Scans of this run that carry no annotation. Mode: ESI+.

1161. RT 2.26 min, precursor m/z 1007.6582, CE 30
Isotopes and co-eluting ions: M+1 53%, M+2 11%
92.1049 100
341.7185 80
710.7035 79
917.2545 87
937.8065 83

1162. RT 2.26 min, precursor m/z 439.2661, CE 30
59.0613 100
75.9216 10
80.9486 42
88.9875 9
92.1010 17

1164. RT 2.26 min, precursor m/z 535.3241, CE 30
59.0613 100
86.0485 12
137.9964 12
164.0330 13
275.8568 13
282.9840 17

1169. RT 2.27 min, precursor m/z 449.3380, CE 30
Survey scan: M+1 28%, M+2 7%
59.0613 100

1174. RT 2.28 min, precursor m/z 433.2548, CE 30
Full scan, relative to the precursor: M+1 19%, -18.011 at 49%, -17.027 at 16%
59.0614 100
63.8943 9
85.0447 9
92.1035 10
110.8424 11
158.9872 11
389.9608 11

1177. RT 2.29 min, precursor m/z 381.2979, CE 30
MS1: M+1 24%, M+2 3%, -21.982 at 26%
92.1028 3
106.9895 2
116.0117 2
259.7261 3
381.2972 100

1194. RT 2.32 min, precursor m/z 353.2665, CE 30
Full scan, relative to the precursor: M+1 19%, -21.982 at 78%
69.0708 53
69.9922 43
92.1019 80
95.0861 53
111.9838 45
125.9707 49
186.8794 56
353.2659 100

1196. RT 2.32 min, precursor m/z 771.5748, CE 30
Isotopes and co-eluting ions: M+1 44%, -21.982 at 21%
54.6963 11
59.0614 25
101.6665 13
107.7652 13
125.3354 13
181.4770 16
413.2658 100
715.6017 16

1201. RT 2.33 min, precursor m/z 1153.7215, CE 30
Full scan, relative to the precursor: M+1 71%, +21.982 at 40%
84.9822 4
92.1037 5
131.8423 5
252.2688 6
264.2687 100
274.0912 8
282.2789 12
520.5076 13
781.0724 5

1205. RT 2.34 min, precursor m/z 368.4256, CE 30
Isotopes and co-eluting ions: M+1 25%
60.0816 3
92.1021 4
360.8043 3
365.8767 3
368.4256 100

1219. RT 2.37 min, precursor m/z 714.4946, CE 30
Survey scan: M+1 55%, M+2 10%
118.1231 100

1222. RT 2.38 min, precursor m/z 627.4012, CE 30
59.0613 100
92.1007 23
92.1068 20
154.1371 11
181.1615 15
269.7975 12
278.7314 13
533.1361 13

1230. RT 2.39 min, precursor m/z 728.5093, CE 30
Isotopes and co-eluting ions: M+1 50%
52.9176 12
57.9713 14
63.9472 13
70.0245 13
71.0990 15
83.0423 13
132.1387 100
167.0790 18
400.8326 15
655.0983 17
695.8359 21

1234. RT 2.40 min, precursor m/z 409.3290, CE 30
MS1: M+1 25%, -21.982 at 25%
71.0209 9
92.1007 15
123.1178 8
129.1640 8
202.8932 8
246.2631 8
409.3284 100

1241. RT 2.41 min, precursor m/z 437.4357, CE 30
59.0613 100
69.0707 47
79.9240 26
81.0707 33
83.0863 40
89.0211 30
92.1042 27
109.1016 57
111.1170 37
132.9955 29
137.1335 37
166.0932 31
191.1960 30
209.0664 28
394.8341 29

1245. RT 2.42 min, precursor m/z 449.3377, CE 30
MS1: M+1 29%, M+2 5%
59.0613 100

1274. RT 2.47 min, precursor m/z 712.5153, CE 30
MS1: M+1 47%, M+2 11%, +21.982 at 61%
56.1695 4
59.0613 5
88.1128 100
120.5919 4
203.3199 4
239.3291 6
255.4900 4
545.9557 5

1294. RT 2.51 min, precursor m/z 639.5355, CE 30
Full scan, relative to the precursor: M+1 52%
59.0612 100
81.0709 40
91.0548 28
105.0955 26
109.1015 31
204.0420 27
279.7753 27
429.2712 30

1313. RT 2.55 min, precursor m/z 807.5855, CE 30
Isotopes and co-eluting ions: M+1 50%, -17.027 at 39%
59.0613 100
92.1025 11
611.2178 5

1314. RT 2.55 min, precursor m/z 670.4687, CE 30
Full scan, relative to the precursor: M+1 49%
59.0612 58
74.0973 100
75.0313 28
91.0547 87
92.1008 68
92.1063 65
132.1700 29
314.7451 33
516.3936 32
587.6151 36

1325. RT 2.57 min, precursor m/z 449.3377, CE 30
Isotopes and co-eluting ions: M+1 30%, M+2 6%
51.1449 4
59.0614 100
90.8336 6
92.1057 5
112.3587 6
167.4316 6
215.2958 6
308.2083 5

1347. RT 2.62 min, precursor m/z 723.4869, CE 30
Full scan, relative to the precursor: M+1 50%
52.0635 5
59.0613 100
82.9948 6
92.1008 11
472.8054 8
530.1823 7

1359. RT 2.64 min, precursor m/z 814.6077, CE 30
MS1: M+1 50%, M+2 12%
86.0971 6
184.0735 100
629.5469 5

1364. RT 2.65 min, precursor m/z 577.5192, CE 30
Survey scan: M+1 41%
55.0552 24
57.0708 100
59.0613 21
67.0550 42
69.0708 79
71.0863 86
81.0707 86
83.0863 67
85.1020 56
88.1127 10
92.1030 22
95.0862 100
97.1018 38
101.0251 10
107.0863 11
109.1018 75
111.1175 24
121.1016 36
123.1174 29
135.1174 31
137.1335 13
149.1330 19
239.2371 15
265.2526 19
498.8425 10
577.5182 97

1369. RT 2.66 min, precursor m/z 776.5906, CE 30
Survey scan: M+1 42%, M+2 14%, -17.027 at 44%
86.0973 5
184.0735 100
591.5381 14

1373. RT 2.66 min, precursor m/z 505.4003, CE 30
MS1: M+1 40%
59.0614 100
183.7804 8
248.1396 7
489.5182 7

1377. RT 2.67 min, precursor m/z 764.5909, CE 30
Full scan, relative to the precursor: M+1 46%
86.0972 5
184.0735 100

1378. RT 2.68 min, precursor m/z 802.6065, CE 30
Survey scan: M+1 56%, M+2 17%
86.0972 5
92.1035 7
184.0735 100
219.1744 4

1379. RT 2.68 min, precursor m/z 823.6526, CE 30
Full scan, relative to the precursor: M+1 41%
86.0971 4
184.0735 100

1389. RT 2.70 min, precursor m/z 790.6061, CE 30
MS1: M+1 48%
86.0972 5
184.0735 100
605.5507 9

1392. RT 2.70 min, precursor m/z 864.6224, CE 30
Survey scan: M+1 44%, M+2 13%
86.0971 5
184.0735 100

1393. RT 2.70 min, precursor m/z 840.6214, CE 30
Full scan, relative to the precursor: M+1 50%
86.0972 5
92.1050 5
184.0735 100
655.5649 10

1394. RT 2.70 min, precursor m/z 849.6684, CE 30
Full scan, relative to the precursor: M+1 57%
92.1023 5
184.0735 100

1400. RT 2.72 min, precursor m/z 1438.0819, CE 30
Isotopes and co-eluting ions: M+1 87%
184.0735 100

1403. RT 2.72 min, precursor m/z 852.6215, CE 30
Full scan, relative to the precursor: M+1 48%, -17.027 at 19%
86.0971 5
92.1041 13
184.0735 100
633.3464 4
757.2321 5

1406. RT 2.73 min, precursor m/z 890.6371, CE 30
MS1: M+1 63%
86.0971 6
184.0735 100

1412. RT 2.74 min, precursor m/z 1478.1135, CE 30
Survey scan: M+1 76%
125.0004 5
184.0735 100
285.7211 4
1119.0750 5

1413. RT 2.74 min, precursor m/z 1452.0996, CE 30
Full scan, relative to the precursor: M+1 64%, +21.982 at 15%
125.0001 7
184.0735 100
284.2856 5
442.6997 7
753.2143 7
935.5223 6
1024.6556 6
1051.8488 7
1427.4625 8

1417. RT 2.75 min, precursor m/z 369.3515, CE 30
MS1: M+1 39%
77.0148 42
83.0862 58
109.1016 66
119.8850 41
134.1331 41
135.1173 47
147.1180 61
161.1323 86
224.2821 41
369.3505 100

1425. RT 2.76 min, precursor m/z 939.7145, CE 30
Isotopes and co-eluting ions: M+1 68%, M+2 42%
92.1044 11
184.0735 100
222.9068 7
426.9792 7
566.8016 7
632.3137 7
781.1282 7
913.7289 8

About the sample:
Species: Homo sapiens
Instrument: Thermo Q Exactive Orbitrap
Sample: method: positive ion mode, C18 reversed phase; extract: methanol; strain: A375; material: melanoma cells; chromatography: Reversed phase; Phenomenex Kinetex C18 (30 x 2.1mm,1.7 um)
Project: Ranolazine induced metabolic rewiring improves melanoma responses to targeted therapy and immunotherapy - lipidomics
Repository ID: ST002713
